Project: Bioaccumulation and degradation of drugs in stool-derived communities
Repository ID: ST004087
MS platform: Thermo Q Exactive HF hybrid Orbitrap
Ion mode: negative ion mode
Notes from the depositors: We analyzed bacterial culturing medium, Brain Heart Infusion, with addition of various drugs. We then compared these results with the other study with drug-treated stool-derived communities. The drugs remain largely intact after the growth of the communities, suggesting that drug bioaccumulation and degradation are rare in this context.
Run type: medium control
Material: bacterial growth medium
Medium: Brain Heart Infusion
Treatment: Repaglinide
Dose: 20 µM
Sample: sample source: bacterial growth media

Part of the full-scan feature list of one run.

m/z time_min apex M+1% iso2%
299.919 0.34 1.3e6 13 -
162.838 0.34 1.1e6 - -
187.941 0.34 1.1e6 - -
160.841 0.34 1.1e6 - -
232.931 0.34 4.8e5 18 -
221.903 0.34 4.5e5 - -
187.861 0.34 4.1e5 - -
362.876 0.34 3.4e5 25 -
164.836 0.34 2.9e5 - -
88.040 0.34 2.6e5 - -
229.937 0.34 2.4e5 - -
189.858 0.34 2.3e5 - -
170.870 0.34 2.0e5 - -
207.931 0.34 1.7e5 - -
102.956 0.34 1.6e5 - -
245.947 0.34 1.5e5 - -
192.928 0.34 1.4e5 - -
223.900 0.34 1.4e5 - -
132.867 0.34 8.4e5 - -
134.864 0.34 5.7e5 - -
231.033 0.34 3.9e5 - -
240.911 0.34 3.2e5 - -
282.959 0.34 2.3e5 - -
180.973 0.34 2.0e5 - -
136.862 0.34 2.0e5 - -
225.061 0.34 2.0e5 - -
215.033 0.34 2.0e5 - -
277.021 0.34 1.7e5 - -
136.909 0.34 1.6e5 - -
128.959 0.34 1.5e5 - -
258.916 0.35 3.8e5 - -
180.899 0.35 3.1e5 - -
135.970 0.35 2.8e5 - -
140.985 0.35 1.9e5 - -
203.002 0.36 5.5e5 10 -
587.383 0.36 3.4e5 37 -
336.859 0.37 2.2e5 - -
188.986 0.37 2.1e5 - -
233.154 0.37 7.3e5 17 -
220.147 0.37 3.4e5 - -
180.030 0.37 3.0e5 - -
173.104 0.37 2.7e5 - -
250.145 0.37 2.6e5 - -
603.377 0.37 1.5e5 - -
567.392 0.38 7.9e5 33 -
365.216 0.38 7.3e5 - -
381.211 0.38 5.4e5 - -
583.387 0.38 2.0e5 33 -
547.017 0.39 9.4e5 - -
239.129 0.39 5.6e5 - -
545.019 0.39 4.5e5 - -
387.115 0.39 3.8e5 - -
179.056 0.39 3.7e5 - -
118.050 0.39 3.0e5 - -
104.034 0.39 2.5e5 - -
223.134 0.39 2.1e5 - -
395.244 0.39 1.9e5 - -
355.020 0.39 1.5e5 - -
365.247 0.39 6.4e5 - -
522.261 0.39 3.8e5 - -
367.243 0.39 2.4e5 - -
498.230 0.39 2.3e5 - -
695.565 0.39 1.8e5 - -
162.982 0.39 1.4e5 - -
519.248 0.40 1.5e6 38 -
407.270 0.40 1.1e6 23 -
403.307 0.40 1.1e6 22 -
379.239 0.40 9.6e5 29 -
497.063 0.40 9.4e5 - -
124.316 0.40 8.5e5 - -
124.319 0.40 6.3e5 - -
497.481 0.40 4.6e5 - -
196.007 0.40 3.3e5 - -
470.199 0.40 2.5e5 - -
186.056 0.40 2.3e5 - -
106.042 0.40 2.1e5 - -
369.036 0.40 1.4e5 - -
289.012 0.40 1.4e5 - -
242.119 0.41 6.5e5 - -
164.071 0.41 6.5e5 - -
597.191 0.41 4.8e5 38 -
535.222 0.41 4.5e5 - -
309.171 0.41 4.5e5 - -
417.286 0.41 3.9e5 - -
194.118 0.41 3.3e5 - -
323.014 0.41 2.9e5 - -
291.008 0.41 2.6e5 - -
337.030 0.41 2.4e5 - -
133.013 0.41 2.4e5 - -
253.011 0.41 1.7e5 - -
269.042 0.41 1.6e5 - -
383.015 0.41 1.5e5 - -
141.001 0.42 1.3e6 - -
180.066 0.42 1.1e6 - -
172.040 0.42 1.1e6 - -
293.176 0.42 1.0e6 - -
214.087 0.42 7.7e5 - -
367.231 0.42 7.1e5 - -
135.044 0.42 6.3e5 - -
198.150 0.42 5.1e5 - -
228.103 0.42 4.6e5 - -
273.017 0.42 3.8e5 - -
305.023 0.42 3.1e5 - -
341.208 0.42 2.9e5 - -
227.129 0.42 2.5e5 - -
287.033 0.42 2.5e5 - -
315.028 0.42 2.2e5 - -
253.145 0.42 2.2e5 - -
319.039 0.42 2.1e5 - -
381.020 0.42 2.0e5 - -
271.021 0.42 1.9e5 - -
365.024 0.42 1.8e5 - -
351.009 0.42 1.8e5 - -
353.025 0.42 1.7e5 - -
379.040 0.42 1.7e5 - -
321.018 0.42 1.6e5 - -
395.035 0.42 1.6e5 - -
409.050 0.42 1.5e5 - -
185.082 0.42 1.5e5 - -
427.041 0.42 1.4e5 - -
319.003 0.42 1.4e5 - -
303.027 0.42 1.3e5 - -
286.996 0.42 1.3e5 - -
118.992 0.42 1.3e5 - -
144.991 0.42 1.4e6 - -
579.173 0.42 1.4e6 - -
204.066 0.42 1.2e6 - -
149.024 0.42 1.2e6 - -
459.280 0.42 1.2e6 - -
191.019 0.42 1.2e6 - -
164.035 0.42 1.0e6 - -
186.040 0.42 9.8e5 - -
123.008 0.42 9.8e5 - -
223.020 0.42 9.5e5 - -
226.018 0.42 9.1e5 - -
79.956 0.42 8.7e5 - -
176.997 0.42 8.3e5 - -
241.010 0.42 7.5e5 - -
428.186 0.42 7.3e5 28 -
215.038 0.42 7.3e5 - -
209.004 0.42 7.1e5 - -
299.161 0.42 6.8e5 - -
153.019 0.42 6.4e5 - -
313.177 0.42 5.7e5 - -
214.108 0.42 5.7e5 - -
92.995 0.42 5.7e5 - -
276.124 0.42 5.5e5 - -
249.985 0.42 5.5e5 - -
173.093 0.42 5.3e5 - -
205.029 0.42 4.9e5 - -
354.240 0.42 4.5e5 - -
228.160 0.42 4.2e5 - -
255.026 0.42 4.0e5 - -
137.024 0.42 4.0e5 - -
214.145 0.42 4.0e5 - -
109.029 0.42 4.0e5 - -
96.969 0.42 3.7e5 - -
259.001 0.42 3.3e5 - -
239.015 0.42 3.3e5 - -
483.103 0.42 3.2e5 - -
262.145 0.42 3.0e5 - -
178.050 0.42 2.9e5 - -
179.034 0.42 2.9e5 - -
226.995 0.42 2.8e5 - -
301.012 0.42 2.7e5 - -
333.018 0.42 2.7e5 - -
269.140 0.42 2.7e5 - -
267.010 0.42 2.7e5 - -
237.036 0.42 2.6e5 - -
207.008 0.42 2.5e5 - -
221.024 0.42 2.5e5 - -
349.013 0.42 2.4e5 - -
251.015 0.42 2.3e5 - -
281.025 0.42 2.3e5 - -
204.993 0.42 2.2e5 - -
219.008 0.42 2.1e5 - -
132.029 0.42 2.0e5 - -
283.021 0.42 2.0e5 - -
331.022 0.42 2.0e5 - -
152.996 0.42 2.0e5 - -
249.019 0.42 2.0e5 - -
269.006 0.42 1.9e5 - -
236.999 0.42 1.9e5 - -
171.007 0.42 1.9e5 - -
363.029 0.42 1.8e5 - -
299.016 0.42 1.8e5 - -
141.016 0.42 1.7e5 - -
192.066 0.42 1.6e5 - -
317.007 0.42 1.5e5 - -
293.026 0.42 1.5e5 - -
135.006 0.42 1.5e5 - -
214.050 0.42 1.4e5 - -
249.153 0.43 1.2e6 - -
183.848 0.43 1.2e6 - -
174.056 0.43 1.0e6 - -
153.022 0.43 9.1e5 - -
336.859 0.43 8.4e5 - -
102.948 0.43 8.2e5 - -
277.184 0.43 7.7e5 - -
185.845 0.43 7.2e5 - -
